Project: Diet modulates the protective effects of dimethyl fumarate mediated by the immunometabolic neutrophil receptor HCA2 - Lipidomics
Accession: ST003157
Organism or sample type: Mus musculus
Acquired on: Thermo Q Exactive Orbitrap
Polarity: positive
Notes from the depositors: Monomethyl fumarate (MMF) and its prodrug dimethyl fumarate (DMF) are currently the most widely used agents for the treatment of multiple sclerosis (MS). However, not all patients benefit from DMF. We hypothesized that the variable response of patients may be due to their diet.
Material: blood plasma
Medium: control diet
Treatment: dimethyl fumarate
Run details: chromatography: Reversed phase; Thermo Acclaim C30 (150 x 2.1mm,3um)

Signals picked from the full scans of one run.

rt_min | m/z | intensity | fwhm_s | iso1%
12.46 | 823.100 | 2.6e5 | 13 | -
12.46 | 1209.229 | 2.6e5 | 13 | -
12.46 | 1193.741 | 2.4e5 | 13 | -
12.46 | 1564.043 | 2.3e5 | 13 | -
12.51 | 890.586 | 3.5e6 | 24 | -
12.51 | 928.602 | 9.9e5 | 24 | 55
12.51 | 725.165 | 8.0e5 | 12 | 63
12.51 | 503.108 | 7.9e5 | 11 | -
12.51 | 958.574 | 6.4e5 | 24 | -
12.51 | 832.622 | 5.5e5 | 23 | -
12.51 | 907.576 | 4.0e5 | 24 | 59
12.51 | 1026.562 | 3.0e5 | 28 | 71
12.51 | 1488.900 | 2.7e5 | 12 | -
12.51 | 880.558 | 2.7e5 | 22 | -
12.56 | 605.476 | 3.7e5 | 14 | -
12.56 | 1094.548 | 2.5e5 | 24 | 55
12.56 | 704.557 | 2.3e5 | 31 | -
12.61 | 766.611 | 4.1e6 | 26 | 50
12.61 | 875.624 | 7.9e5 | 14 | 43
12.61 | 943.611 | 2.3e5 | 11 | -
12.65 | 807.635 | 7.7e6 | 17 | 51
12.65 | 848.652 | 5.3e6 | 21 | 60
12.65 | 1500.852 | 1.6e6 | 12 | 95
12.65 | 761.922 | 1.2e6 | 15 | 85
12.65 | 870.636 | 1.1e6 | 21 | 58
12.65 | 1568.841 | 7.6e5 | 11 | 88
12.65 | 1503.865 | 2.8e5 | 11 | -
12.70 | 1473.916 | 1.1e7 | 18 | 80
12.70 | 862.632 | 9.8e6 | 18 | 55
12.70 | 799.637 | 2.1e6 | 33 | -
12.70 | 884.614 | 1.8e6 | 15 | 66
12.70 | 934.690 | 1.5e6 | 15 | 65
12.70 | 1438.878 | 7.7e5 | 12 | 83
12.70 | 920.556 | 5.9e5 | 15 | 61
12.70 | 1427.101 | 2.9e5 | 34 | -
12.70 | 952.601 | 2.5e5 | 11 | -
12.70 | 734.606 | 2.1e5 | 17 | -
12.74 | 1208.004 | 6.9e6 | 9 | 82
12.74 | 864.647 | 6.7e6 | 17 | 48
12.74 | 781.621 | 5.8e6 | 17 | 47
12.74 | 1377.090 | 5.7e6 | 12 | 86
12.74 | 852.570 | 3.9e6 | 17 | 47
12.74 | 804.627 | 2.3e6 | 17 | 51
12.74 | 631.470 | 1.8e6 | 12 | -
12.74 | 313.273 | 1.5e6 | 12 | -
12.74 | 886.628 | 1.2e6 | 15 | 67
12.74 | 1387.110 | 8.6e5 | 12 | -
12.74 | 1524.193 | 6.7e5 | 12 | 102
12.74 | 763.532 | 6.6e5 | 12 | -
12.74 | 725.510 | 5.2e5 | 15 | -
12.74 | 1156.227 | 5.0e5 | 15 | -
12.74 | 866.588 | 4.2e5 | 12 | -
12.74 | 988.543 | 3.8e5 | 12 | -
12.74 | 1253.808 | 3.8e5 | 27 | -
12.80 | 794.602 | 9.3e6 | 15 | 48
12.80 | 728.559 | 9.2e6 | 16 | 42
12.80 | 1234.018 | 5.7e6 | 12 | -
12.80 | 657.484 | 2.0e6 | 13 | -
12.80 | 337.273 | 2.0e6 | 16 | -
12.80 | 856.643 | 2.0e6 | 15 | 60
12.80 | 960.706 | 1.4e6 | 12 | -
12.80 | 716.596 | 1.4e6 | 18 | 57
12.80 | 750.540 | 1.3e6 | 12 | -
12.80 | 1400.144 | 9.5e5 | 12 | 58
12.80 | 869.563 | 8.0e5 | 31 | 74
12.80 | 798.539 | 7.1e5 | 19 | -
12.86 | 1550.208 | 4.8e6 | 16 | 97
12.86 | 1260.033 | 4.5e6 | 13 | -
12.86 | 613.555 | 4.5e6 | 13 | 40
12.86 | 619.529 | 3.9e6 | 13 | 47
12.86 | 1542.183 | 3.5e6 | 16 | 102
12.86 | 966.695 | 2.1e6 | 9 | 50
12.86 | 1516.167 | 1.9e6 | 13 | 108
12.86 | 751.525 | 1.9e6 | 16 | 41
12.86 | 339.289 | 1.7e6 | 13 | -
12.86 | 1564.163 | 1.6e6 | 9 | 78
12.86 | 776.555 | 1.6e6 | 13 | 52
12.86 | 1560.230 | 1.1e6 | 19 | 78
12.86 | 1413.127 | 1.1e6 | 10 | -
12.86 | 1587.146 | 9.0e5 | 13 | -
12.86 | 797.589 | 6.2e5 | 19 | 90
12.86 | 1540.155 | 4.9e5 | 16 | -
12.86 | 874.669 | 4.9e5 | 27 | -
12.90 | 1452.173 | 5.9e6 | 12 | 92
12.90 | 826.571 | 4.7e6 | 22 | 54
12.90 | 1572.192 | 3.0e6 | 19 | 96
12.90 | 850.629 | 2.1e6 | 18 | 54
12.90 | 1598.714 | 1.3e6 | 12 | -
12.90 | 799.606 | 1.1e6 | 16 | 99
12.90 | 1588.231 | 1.0e6 | 12 | 85
12.90 | 1191.395 | 8.9e5 | 12 | 148
12.90 | 789.718 | 8.8e5 | 18 | -
12.90 | 1582.208 | 8.8e5 | 16 | 87
12.90 | 1203.421 | 8.7e5 | 12 | -
12.90 | 847.665 | 8.5e5 | 28 | -
12.90 | 1526.197 | 7.3e5 | 16 | -
12.90 | 1569.205 | 6.2e5 | 12 | -
12.90 | 1632.700 | 5.6e5 | 12 | -
12.90 | 789.501 | 5.4e5 | 15 | -
12.90 | 922.614 | 3.5e5 | 18 | -
12.90 | 872.614 | 3.1e5 | 16 | -
12.96 | 826.631 | 7.7e6 | 18 | 48
12.96 | 1600.287 | 7.0e6 | 12 | 67
12.96 | 1215.930 | 4.1e6 | 12 | 143
12.96 | 1204.402 | 3.4e6 | 16 | 138
12.96 | 1666.193 | 2.2e6 | 18 | 104
12.96 | 849.621 | 2.0e6 | 18 | -
12.96 | 1610.234 | 2.0e6 | 12 | 124
12.96 | 822.124 | 1.6e6 | 15 | 58
12.96 | 811.100 | 1.5e6 | 22 | -
12.96 | 780.591 | 1.5e6 | 25 | -
12.96 | 1227.456 | 1.4e6 | 12 | 229
12.96 | 1621.765 | 1.2e6 | 12 | -
12.96 | 848.614 | 1.1e6 | 22 | -
12.96 | 990.705 | 1.1e6 | 12 | 54
12.96 | 1261.450 | 1.0e6 | 12 | 141
12.96 | 1238.399 | 1.0e6 | 12 | 106
12.96 | 1283.915 | 9.7e5 | 12 | 131
12.96 | 1595.251 | 9.1e5 | 15 | 105
12.96 | 812.750 | 9.0e5 | 12 | -
12.96 | 1625.224 | 7.5e5 | 24 | 81
12.96 | 1258.918 | 6.5e5 | 16 | -
12.96 | 774.576 | 6.0e5 | 15 | -
12.96 | 1735.187 | 5.6e5 | 12 | -
12.96 | 1318.914 | 5.0e5 | 12 | -
12.96 | 1272.393 | 4.8e5 | 10 | 183
12.96 | 1306.888 | 4.5e5 | 15 | -
12.96 | 811.134 | 4.5e5 | 12 | -
12.96 | 1651.228 | 3.6e5 | 21 | -
12.96 | 1674.228 | 3.5e5 | 16 | -
13.01 | 901.638 | 5.7e6 | 18 | 54
13.01 | 1644.315 | 2.1e6 | 12 | 140
13.01 | 895.577 | 2.0e6 | 28 | 36
13.01 | 1689.247 | 1.8e6 | 15 | 118
13.01 | 1249.925 | 1.7e6 | 15 | 157
13.01 | 918.625 | 5.5e5 | 30 | -
13.01 | 960.593 | 5.4e5 | 27 | 51
13.06 | 946.574 | 2.4e6 | 28 | 48
13.06 | 742.611 | 2.0e6 | 24 | 44
13.06 | 969.625 | 1.3e6 | 19 | 50
13.06 | 892.603 | 1.2e6 | 28 | 51
13.06 | 1014.562 | 1.0e6 | 34 | 46
13.06 | 868.556 | 1.0e6 | 28 | -
13.06 | 1037.612 | 7.5e5 | 21 | 55
13.06 | 891.609 | 4.2e5 | 15 | -
13.06 | 1096.568 | 2.7e5 | 21 | -
13.06 | 963.566 | 2.1e5 | 18 | -
13.11 | 1479.135 | 7.9e5 | 12 | 86
13.11 | 1082.549 | 5.4e5 | 30 | 57
13.11 | 1592.250 | 3.7e5 | 18 | 99
13.11 | 665.513 | 3.4e5 | 18 | -
13.17 | 686.574 | 1.0e6 | 14 | 53
13.17 | 1482.906 | 8.6e5 | 17 | -
13.17 | 717.545 | 7.6e5 | 14 | 55
13.17 | 1189.792 | 6.1e5 | 12 | 88
13.17 | 803.663 | 5.2e5 | 14 | 48
13.17 | 1499.932 | 4.9e5 | 14 | 69
13.17 | 1504.888 | 4.8e5 | 17 | 87
13.17 | 764.642 | 4.8e5 | 11 | -
13.17 | 712.588 | 3.6e5 | 11 | -
13.17 | 1455.136 | 3.4e5 | 15 | 86
13.17 | 782.655 | 3.3e5 | 11 | -
13.17 | 1505.149 | 3.3e5 | 11 | -
13.17 | 720.555 | 3.0e5 | 12 | -
13.17 | 707.502 | 2.5e5 | 12 | 57
13.21 | 691.529 | 2.7e6 | 17 | 54
13.21 | 929.733 | 8.0e5 | 12 | 51
13.21 | 734.606 | 6.4e5 | 21 | 48
13.21 | 1484.919 | 6.3e5 | 15 | 60
13.21 | 663.575 | 5.9e5 | 23 | 38
13.21 | 1167.811 | 4.6e5 | 12 | 69
13.21 | 884.577 | 4.3e5 | 15 | 78
13.21 | 1519.188 | 3.2e5 | 12 | -
13.21 | 880.629 | 2.3e5 | 14 | -
13.21 | 906.561 | 2.2e5 | 15 | 81
13.21 | 1184.837 | 2.2e5 | 12 | -
13.25 | 807.636 | 9.7e6 | 14 | 48
13.25 | 730.576 | 6.9e6 | 15 | 47
13.25 | 860.614 | 6.6e6 | 14 | 53
13.25 | 904.602 | 3.0e6 | 17 | 51
13.25 | 698.256 | 2.8e6 | 14 | 67
13.25 | 589.556 | 2.7e6 | 15 | 48
13.25 | 1398.150 | 2.2e6 | 14 | 86
13.25 | 752.558 | 1.6e6 | 15 | 48
13.25 | 875.624 | 1.4e6 | 17 | 44
13.25 | 1424.165 | 1.3e6 | 11 | 85
13.25 | 928.602 | 8.7e5 | 20 | 60
13.25 | 774.541 | 8.4e5 | 14 | 50
13.25 | 756.636 | 7.6e5 | 14 | 44
13.25 | 1421.204 | 5.5e5 | 11 | 86
13.25 | 968.712 | 5.1e5 | 14 | 58
13.25 | 804.554 | 3.5e5 | 26 | 49
13.25 | 842.526 | 3.0e5 | 14 | -
13.25 | 910.513 | 2.5e5 | 14 | -
13.25 | 870.636 | 2.0e5 | 14 | -
13.30 | 605.585 | 6.2e6 | 14 | 40
13.30 | 778.619 | 2.4e6 | 14 | 57
13.30 | 626.514 | 2.1e6 | 14 | 34
13.30 | 1197.087 | 1.9e6 | 12 | -
13.30 | 778.577 | 1.2e6 | 14 | 49
